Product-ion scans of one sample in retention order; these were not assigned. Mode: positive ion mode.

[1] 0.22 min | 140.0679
m/z	Intensität
56.9652	7
67.9350	5
74.0966	71
82.0138	9
100.0242	72
114.0888	7
116.9659	24
116.9722	5
118.0347	28
140.0680	100

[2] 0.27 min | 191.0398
m/z	Intensität
62.9821	5
80.9479	1
132.9871	1
134.0185	1
173.0296	23
174.0334	1
174.1486	1
191.0401	100

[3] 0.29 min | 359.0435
m/z	Intensität
62.9820	10
132.0031	9
199.9903	19
204.0242	14
255.0323	9
257.0481	9
269.0480	58
287.0584	17
301.0375	14
359.0435	100

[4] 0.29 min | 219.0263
m/z	Intensität
62.9820	8
80.9479	6
82.9449	100
90.9765	27
98.9751	13
116.9860	9
134.9964	9
159.0504	36
162.0500	7
177.0608	31

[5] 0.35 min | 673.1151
m/z	Intensität
199.9907	8
203.0765	6
204.0237	11
247.0655	4
279.0554	6
315.0790	66
316.0818	5
337.0615	100
338.0640	6
381.0252	33

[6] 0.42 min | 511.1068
m/z	Intensität
164.0232	4
199.0754	4
225.0544	15
243.0658	21
269.0445	13
287.0550	38
305.0653	16
331.0446	100
332.0477	6
349.0579	4

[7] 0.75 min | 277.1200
m/z	Intensität
50.0440	6
52.9759	6
160.9252	6
185.1068	29
187.8423	7
231.1120	61
277.1178	100

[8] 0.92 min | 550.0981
m/z	Intensität
112.0993	4
146.0598	18
163.8979	2
188.0704	100
189.0748	3
205.0974	25
302.0175	3
346.0090	5

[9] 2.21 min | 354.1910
m/z	Intensität
190.1225	81
208.1326	12
298.0708	5
354.1911	100

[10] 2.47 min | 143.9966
m/z	Intensität
56.9652	2
60.9581	3
71.9521	2
78.9969	3
84.9597	100
97.0075	21
102.9702	27
120.0235	55
120.9809	11
122.0191	79

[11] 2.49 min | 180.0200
m/z	Intensität
56.9652	100
97.9912	38
116.0018	33
116.9719	39
134.0125	61
138.9576	8
139.9871	9
152.0249	11
155.9745	24
180.0210	32

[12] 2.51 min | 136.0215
m/z	Intensität
79.0546	5
91.0542	3
97.9073	2
107.0491	5
107.0849	3
109.0647	6
121.0884	2
136.0215	100

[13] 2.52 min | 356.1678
m/z	Intensität
55.9239	3
118.9945	5
152.9521	4
356.1696	100

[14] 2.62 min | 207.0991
m/z	Intensität
84.9598	100
91.9112	8
102.9701	19
120.9807	5
133.0630	5
143.9967	21
149.0595	8
167.0057	5
174.8389	5
207.0993	65

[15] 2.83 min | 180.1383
m/z	Intensität
56.9653	57
97.9914	27
116.0018	28
116.9722	15
123.0678	4
134.0122	22
139.9883	3
152.0226	3
155.9743	3
180.1381	100

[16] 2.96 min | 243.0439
m/z	Intensität
56.9146	2
56.9653	3
100.9202	2
107.0222	2
119.9708	2
179.0012	13
197.0119	100
198.0161	4
215.0223	37
220.0284	3

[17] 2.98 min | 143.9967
m/z	Intensität
56.9652	3
60.9579	2
78.9972	5
84.9597	100
97.0075	26
102.9701	23
120.0235	60
120.9807	11
121.9658	2
122.0191	87

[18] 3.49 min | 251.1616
m/z	Intensität
115.8949	6
124.9951	4
130.9858	4
137.8290	5
174.0073	6
220.1337	6
229.0742	33
231.8005	5
247.0859	12
251.1603	100

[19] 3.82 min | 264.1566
m/z	Intensität
188.1575	6
232.1686	13
239.2696	6
264.1568	100

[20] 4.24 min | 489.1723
m/z	Intensität
172.9424	36
190.9529	26
195.9585	9
213.9685	11
327.1617	12
363.1858	11
407.1192	18
425.1299	36
443.1402	100
444.1425	11

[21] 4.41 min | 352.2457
m/z	Intensität
78.0306	2
158.0838	2
344.0238	3
345.6953	2
352.2457	100

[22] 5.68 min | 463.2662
m/z	Intensität
52.9191	3
57.9509	3
104.1015	4
151.0754	25
263.0977	4
352.2153	4
463.2654	100

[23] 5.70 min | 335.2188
m/z	Intensität
53.2406	4
54.5906	5
58.4355	4
63.1730	5
72.3329	5
74.6169	5
84.2944	5
129.1394	6
140.5531	5
335.2177	100

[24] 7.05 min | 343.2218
m/z	Intensität
51.9910	5
70.0653	8
112.0996	86
128.1653	6
260.8898	7
290.9801	7
302.0189	34
343.2215	100

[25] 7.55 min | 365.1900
m/z	Intensität
279.1032	16
281.1190	23
283.1352	11
297.1157	5
299.1304	25
301.1454	100
302.1475	9
319.1563	87
320.1588	5
324.1629	4

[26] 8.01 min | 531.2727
m/z	Intensität
71.1053	2
119.0854	100
133.0646	11
253.1404	11
265.1104	3
305.9897	3
473.7603	3

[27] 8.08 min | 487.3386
m/z	Intensität
57.0702	10
189.0886	30
207.0976	7
219.7705	6
263.1625	13
319.1096	8
321.2401	100
322.2430	7
375.1720	29
487.3384	15

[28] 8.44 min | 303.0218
m/z	Intensität
70.0653	19
71.9295	6
72.9373	6
90.9478	7
99.9482	6
112.0995	100
113.1029	15
116.9501	6
132.9456	6
150.9920	4

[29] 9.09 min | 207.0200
m/z	Intensität
113.9636	4
115.9640	100
116.9727	5
133.9745	37
156.9904	4
165.9912	5
184.0014	11

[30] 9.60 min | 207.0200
m/z	Intensität
115.9639	100
116.9715	5
133.9745	38
156.9904	2
165.9910	7
184.0009	12

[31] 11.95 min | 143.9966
m/z	Intensität
56.9652	16
62.9295	11
70.0127	13
79.0180	100
84.9597	52
88.0231	76
102.9702	13
120.9648	28
121.9660	65
122.0191	39

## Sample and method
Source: Homo sapiens
Acquired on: Q Exactive
Preparation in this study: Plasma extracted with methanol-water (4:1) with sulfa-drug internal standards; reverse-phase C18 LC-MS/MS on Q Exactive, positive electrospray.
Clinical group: sleep deprivation
Time: Visit1
Method: C18 positive mode Q Exactive
Extract: methanol-water (4:1)
Material: blood plasma
Sampling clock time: 11:15
Study: ONR Primary - Human-Plasma
Tags: GNPS, metabolomics, sleep, humans
